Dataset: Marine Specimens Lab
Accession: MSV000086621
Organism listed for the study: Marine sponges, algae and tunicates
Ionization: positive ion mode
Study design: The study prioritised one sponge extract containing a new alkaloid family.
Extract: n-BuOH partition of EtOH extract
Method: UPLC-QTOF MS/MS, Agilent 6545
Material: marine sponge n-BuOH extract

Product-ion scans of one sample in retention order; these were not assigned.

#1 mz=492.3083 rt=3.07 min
big peaks (> 30 %): 474.2536	475.2568. mid-size peaks (5–30 %): 72.0012	131.9964	133.0077	215.0716	218.0179	246.0575	281.0643	340.1419	431.2667	450.1992	450.2296	476.2620.

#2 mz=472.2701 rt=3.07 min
big peaks (> 30 %): 69.0258	81.0255	95.0390	105.0234	107.0365	107.9967	109.0534	110.0113	133.0510	135.0649	147.0639	153.0016	178.0686	190.0715.

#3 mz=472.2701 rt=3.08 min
big peaks (> 30 %): 67.0127	68.9915	69.0279	81.0264	95.0392	95.9988	105.0231	107.9964	110.0120	136.0265	150.0396	164.0541	178.0709	190.0694.

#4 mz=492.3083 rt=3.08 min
big peaks (> 30 %): 52.9981	135.0654	176.9897	292.1144	474.2523	475.2572. mid-size peaks (5–30 %): 125.0447	132.0519	189.9940	204.0857	223.0461	319.2379	366.1736	449.1873.

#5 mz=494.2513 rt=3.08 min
big peaks (> 30 %): 175.1093	186.0901	494.2445. mid-size peaks (5–30 %): 95.0848	96.0402	97.0959	104.0431	107.0840	177.0308	232.0855	246.1855	259.0600	380.2331	422.2542.

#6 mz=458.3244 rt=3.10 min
big peaks (> 30 %): 440.2615	441.2740. mid-size peaks (5–30 %): 68.9872	117.9720	122.0061	131.9766	138.0356	140.0622	259.1303	260.0981	397.2697	442.2735. small peaks (≤ 5 %): 124.0620	441.1552.

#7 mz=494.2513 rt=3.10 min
big peaks (> 30 %): 68.9934	93.0249	105.0252	109.0547	122.0471	163.9686	176.9866	187.0527	204.0044	219.0815	236.1044	292.1163	450.2361	461.2288.

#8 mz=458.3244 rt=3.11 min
big peaks (> 30 %): 440.2650	441.2612. mid-size peaks (5–30 %): 68.0170	79.0063	96.0290	133.0447	189.0550	190.0680	199.0925	206.1130	258.1227	442.2403	442.2653	456.2010.

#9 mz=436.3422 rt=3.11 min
big peaks (> 30 %): 69.0280	81.0239	83.0409	91.0068	95.0373	95.9960	110.0107	123.0645	150.0403	166.0694	167.0745	220.1137	236.1430. mid-size peaks (5–30 %): 93.0204.

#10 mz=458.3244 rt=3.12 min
big peaks (> 30 %): 440.2651. mid-size peaks (5–30 %): 55.0136	57.0301	95.0425	119.0332	124.0349	140.0154	175.0744	234.1232	258.1243	313.1555	441.2644	442.2375	442.2789.

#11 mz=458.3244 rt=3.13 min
big peaks (> 30 %): 105.0194	115.0115	440.2709	442.2596. mid-size peaks (5–30 %): 95.0394	95.9946	107.0381	128.0194	153.0576	158.0504	160.0823	180.1214	441.2634	442.2807.

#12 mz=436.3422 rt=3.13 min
big peaks (> 30 %): 55.0146	69.0270	71.0060	81.0252	93.0243	95.0391	110.0121	123.0660	147.0650	164.0542	166.0691	180.0841	220.1135	236.1471.

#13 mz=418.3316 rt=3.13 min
big peaks (> 30 %): 55.0144	67.0121	69.0268	81.0234	83.0412	93.0233	95.0404	95.9986	105.0215	110.0105	119.0359	123.0659	166.0691	236.1448.

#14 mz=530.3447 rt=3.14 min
big peaks (> 30 %): 486.3130	487.3190. mid-size peaks (5–30 %): 57.0272	82.9677	105.0207	106.0267	120.0302	193.1048	215.0596	260.1148	468.2971	484.2927	512.2910	513.2903.

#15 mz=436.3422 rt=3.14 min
big peaks (> 30 %): 55.0122	69.0259	81.0240	93.0224	95.0395	105.0188	107.0363	110.0113	123.0663	124.0254	164.0537	166.0709	180.0826	236.1454.

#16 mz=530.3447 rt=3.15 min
big peaks (> 30 %): 486.3145	487.3125	512.2929. mid-size peaks (5–30 %): 68.9880	119.0371	136.0676	138.9924	167.0732	215.0581	221.1187	413.2156	458.2752	488.3151	515.4167.

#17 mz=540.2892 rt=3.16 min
big peaks (> 30 %): 476.2350	477.2352	540.2911. mid-size peaks (5–30 %): 160.0188	175.9894	272.0811	478.2334	478.2499	522.2747. small peaks (≤ 5 %): 93.0241	100.0269	135.9594	137.0053	180.0896.

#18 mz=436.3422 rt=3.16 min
big peaks (> 30 %): 69.0289	79.0101	81.0259	83.0397	110.0114	121.0496	123.0680	136.0605	147.0639	150.0370	166.0674	167.0718	180.0860	236.1459.

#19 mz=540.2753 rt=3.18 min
big peaks (> 30 %): 476.2771	477.2784. mid-size peaks (5–30 %): 133.0449	136.0119	161.0788	162.0248	208.0401	272.1396	522.3134. small peaks (≤ 5 %): 160.0695	228.1400	414.2801	478.2769	508.2493.

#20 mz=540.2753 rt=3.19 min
big peaks (> 30 %): 476.2770	477.2781. mid-size peaks (5–30 %): 160.0743	272.1415	508.2420	522.3188. small peaks (≤ 5 %): 133.0488	162.0285	258.1283	271.1305	273.1434	476.2409	478.2851	523.3193.

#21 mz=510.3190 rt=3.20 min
big peaks (> 30 %): 510.3163. mid-size peaks (5–30 %): 79.0538	492.3035. small peaks (≤ 5 %): 105.0658	130.0831	135.0993	175.0986	246.1436	310.1827	364.2154	410.2893	493.3041	494.2640	494.3206.

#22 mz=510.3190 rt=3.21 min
big peaks (> 30 %): 510.3172. mid-size peaks (5–30 %): 83.0898	114.0642	492.3028	493.3071. small peaks (≤ 5 %): 84.0797	92.0468	125.0553	177.0935	246.1424	259.1359	353.2743	448.3116	482.3402.

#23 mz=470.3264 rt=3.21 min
big peaks (> 30 %): 69.0258	81.0261	95.0386	95.9972	109.0522	138.0408	152.0538	222.1307. mid-size peaks (5–30 %): 57.0296	81.9836	107.0381	123.0670	135.0644	153.0033.

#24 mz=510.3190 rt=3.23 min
big peaks (> 30 %): 105.0191	123.0670	177.0440	188.0483	246.0930	464.2649	492.2656	493.2702. mid-size peaks (5–30 %): 167.0614	174.9821	189.0038	191.0866	197.0363	357.1988.

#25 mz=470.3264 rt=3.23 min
big peaks (> 30 %): 81.0244	93.0232	95.0392	152.0544	166.0705. mid-size peaks (5–30 %): 67.0105	82.9663	95.9974	107.0365	109.0518	110.0114	123.0635	153.0029	222.1310.

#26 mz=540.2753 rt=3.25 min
big peaks (> 30 %): 476.2347. mid-size peaks (5–30 %): 159.0128	160.0175	161.0295	228.0838	244.1164	298.1223	299.1290	339.1400	477.2371	478.2348	508.2048	524.4108. small peaks (≤ 5 %): 185.0758.

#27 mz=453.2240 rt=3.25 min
big peaks (> 30 %): 54.9770	64.9968	72.0373	81.0263	93.0211	95.0403	107.0352	121.0546	136.0289	137.0320	171.0633	212.0342	215.0799	438.2445.

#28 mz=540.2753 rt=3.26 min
big peaks (> 30 %): 476.2311	477.2371. mid-size peaks (5–30 %): 107.0373	132.9987	160.0198	161.0267	162.0297	200.0500	228.0779	244.1161	298.1278	339.1312	340.1509	524.4157.

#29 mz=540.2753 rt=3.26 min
big peaks (> 30 %): 476.2310	477.2387. mid-size peaks (5–30 %): 160.0201	161.0291	190.0665	215.0722	223.0067	228.0791	290.2273	298.1219	427.2498	462.2994	504.2706	522.3451.

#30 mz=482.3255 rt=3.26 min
big peaks (> 30 %): 95.0391	95.9971	107.0386	110.0104	164.0531	166.0681. mid-size peaks (5–30 %): 68.9941	71.0422	81.0251	95.0010	121.0519	220.1147	222.1314	234.1301.

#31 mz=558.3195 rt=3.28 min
big peaks (> 30 %): 558.3177. mid-size peaks (5–30 %): 540.3057	541.3151. small peaks (≤ 5 %): 105.0668	106.0684	135.0777	135.1089	152.0642	221.2092	242.1463	249.1533	470.3969	480.3939	550.8442.

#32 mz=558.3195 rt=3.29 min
big peaks (> 30 %): 558.3209. mid-size peaks (5–30 %): 540.3095. small peaks (≤ 5 %): 140.1041	195.1333	223.0984	252.1016	407.2686	541.3112.

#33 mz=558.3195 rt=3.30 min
big peaks (> 30 %): 558.3197. mid-size peaks (5–30 %): 540.3043	541.3115. small peaks (≤ 5 %): 110.0556	141.0824	220.1670	223.0977	291.1498	294.1396	413.2074	472.2748	512.3069	530.3138	542.3133.

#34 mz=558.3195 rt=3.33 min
big peaks (> 30 %): 59.0206	540.2615. mid-size peaks (5–30 %): 125.0052	145.9929	161.0802	181.1060	185.0785	214.0636	236.0591	259.1391	442.2804	458.2700	468.2675	541.2703.

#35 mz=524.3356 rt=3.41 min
big peaks (> 30 %): 524.3314. mid-size peaks (5–30 %): 110.0970	152.1318	160.0684	178.1180	178.1638	205.1028	217.1329	258.1738	285.1407	446.3267	496.3261	506.3122	507.3156.

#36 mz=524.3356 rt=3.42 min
big peaks (> 30 %): 524.3318. mid-size peaks (5–30 %): 95.0872	112.0350	123.0772	133.1024	154.1244	159.1149	232.0709	242.1942	250.1070	454.2282	506.3139	507.3282	509.3856.

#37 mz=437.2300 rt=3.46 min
big peaks (> 30 %): 69.0312	69.0679	106.0712	107.0831	109.0941	121.1009	123.1190	135.1136	136.1153	145.1059	166.1227	186.1399	325.2673	420.2684.

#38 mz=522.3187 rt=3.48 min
big peaks (> 30 %): 522.3169. mid-size peaks (5–30 %): 88.1092	95.0867	105.0691	148.0079	152.0860	164.0792	189.0490	189.1123	217.1232	275.1200	327.2206	353.2875	505.3179.

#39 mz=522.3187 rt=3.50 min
big peaks (> 30 %): 522.3162. mid-size peaks (5–30 %): 93.0661	105.0688	162.0224	167.1199	176.0908	189.0496	189.1068	195.1123	200.0987	203.1246	211.1502	247.1882	504.3098.

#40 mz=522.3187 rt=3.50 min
big peaks (> 30 %): 100.1020	123.0859	123.1067	132.0713	189.1070	202.1115	203.1194	230.1406	235.0996	238.1425	249.2198	340.2786	438.2926	506.3146.

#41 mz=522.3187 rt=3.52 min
big peaks (> 30 %): 522.3160. mid-size peaks (5–30 %): 96.0446	114.0612	123.1117	149.0175	166.1473	176.0473	189.1129	190.1136	203.1286	272.1859	293.1863	358.2684	495.3151.

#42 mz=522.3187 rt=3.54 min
big peaks (> 30 %): 522.3190. mid-size peaks (5–30 %): 55.0543	93.0683	95.0641	119.0844	158.1051	164.1060	189.0490	189.1127	203.1268	246.1758	344.2740	401.2225	505.3064.

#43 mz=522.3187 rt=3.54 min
big peaks (> 30 %): 522.3157. mid-size peaks (5–30 %): 105.0726	124.1163	184.0791	189.1086	190.1117	202.1192	205.0694	220.1660	245.1678	273.1704	443.3094	444.3150	504.3046.

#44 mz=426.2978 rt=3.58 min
big peaks (> 30 %): 55.0559	107.0819	175.0941	265.7363	383.1237. mid-size peaks (5–30 %): 96.0392	149.1308	152.1142	180.1632.

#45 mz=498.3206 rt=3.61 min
big peaks (> 30 %): 68.9911	69.0278	81.0253	83.0398	95.0404	97.0165	105.0228	107.0346	109.0539	110.0099	123.0668	153.0031	166.0678	440.2678.

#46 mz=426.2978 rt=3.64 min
big peaks (> 30 %): 83.0870	85.0275	110.0589	119.0900	135.0846	152.1028	164.1057. mid-size peaks (5–30 %): 107.0905	121.0653	156.1426	175.1458	176.1082	180.1371	194.1641.

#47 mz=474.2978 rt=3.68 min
big peaks (> 30 %): 79.0564	81.0736	83.0881	123.1161	136.1171	152.1132	192.1331	207.1931	223.0988	224.0998	474.2924. mid-size peaks (5–30 %): 124.0814	245.1454	430.3235.

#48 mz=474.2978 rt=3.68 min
big peaks (> 30 %): 93.0225	95.9929	105.0208	107.0367	110.0120	133.0486	138.0112	141.0753	147.0498	150.0693	153.0837	222.1261	223.0427	224.0473.

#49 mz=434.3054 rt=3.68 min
big peaks (> 30 %): 105.0215. mid-size peaks (5–30 %): 55.0141	67.0110	79.0094	81.0241	93.0218	95.0400	95.9962	106.0245	107.0383	119.0367	135.0664	186.0398	200.0539.

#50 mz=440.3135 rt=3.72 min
big peaks (> 30 %): 108.0950	189.1101	440.3082. mid-size peaks (5–30 %): 55.0558	151.0603	161.0585	187.0941	205.1175	241.1785. small peaks (≤ 5 %): 190.1197	398.2502.

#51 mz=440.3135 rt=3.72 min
big peaks (> 30 %): 133.0470	139.0725	189.1085	440.3178. mid-size peaks (5–30 %): 105.0679	131.0841	190.1150	204.1324	205.1178	221.1726. small peaks (≤ 5 %): 133.0690.

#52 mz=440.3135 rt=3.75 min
big peaks (> 30 %): 106.0706	159.0773. mid-size peaks (5–30 %): 71.0483	130.1597	135.0774	186.1286. small peaks (≤ 5 %): 208.1698.

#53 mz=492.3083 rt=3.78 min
big peaks (> 30 %): 492.3037. mid-size peaks (5–30 %): 106.0823	138.0956	153.0590	154.1218	184.0836	188.0990	216.1361	244.1772	248.1974	417.3309	438.3228. small peaks (≤ 5 %): 147.0824	175.0903.

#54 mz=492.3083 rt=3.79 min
big peaks (> 30 %): 492.3057. mid-size peaks (5–30 %): 109.0993	135.1122	166.1253	175.0947	176.0987	181.1409	188.0966	192.0971	194.9907	299.1791	407.3336	449.3137. small peaks (≤ 5 %): 108.0887.

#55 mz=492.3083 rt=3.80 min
big peaks (> 30 %): 175.0417	256.1057	257.1126. mid-size peaks (5–30 %): 56.9904	135.9591	161.9311	167.0627	189.0543	214.0660	215.0679	232.1170	243.0963	374.2120	430.2674.

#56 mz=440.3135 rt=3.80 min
big peaks (> 30 %): 55.0176	189.1042. mid-size peaks (5–30 %): 303.1396.

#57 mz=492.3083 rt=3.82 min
big peaks (> 30 %): 175.0976	492.3086. mid-size peaks (5–30 %): 109.0987	118.0287	163.0738	176.0443. small peaks (≤ 5 %): 174.0894	189.1090	490.4845.

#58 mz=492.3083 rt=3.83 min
big peaks (> 30 %): 492.3105. mid-size peaks (5–30 %): 100.1093	121.0967	149.0185	175.0974	176.0993	366.2719. small peaks (≤ 5 %): 139.0360	166.1245	260.1888	298.1757	382.2032	436.2689	464.3156.

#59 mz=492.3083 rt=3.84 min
big peaks (> 30 %): 175.0951	492.3141. mid-size peaks (5–30 %): 69.0314	89.0593	92.0476	110.0590	120.0420	236.2007	380.3020	412.3042	421.2763	430.2949	474.2865. small peaks (≤ 5 %): 448.3119.

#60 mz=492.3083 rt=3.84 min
big peaks (> 30 %): 175.0940	492.3040. mid-size peaks (5–30 %): 56.0590	126.1275	150.0282	162.0278	213.1521	298.1867	396.2024. small peaks (≤ 5 %): 53.0433	154.1306.
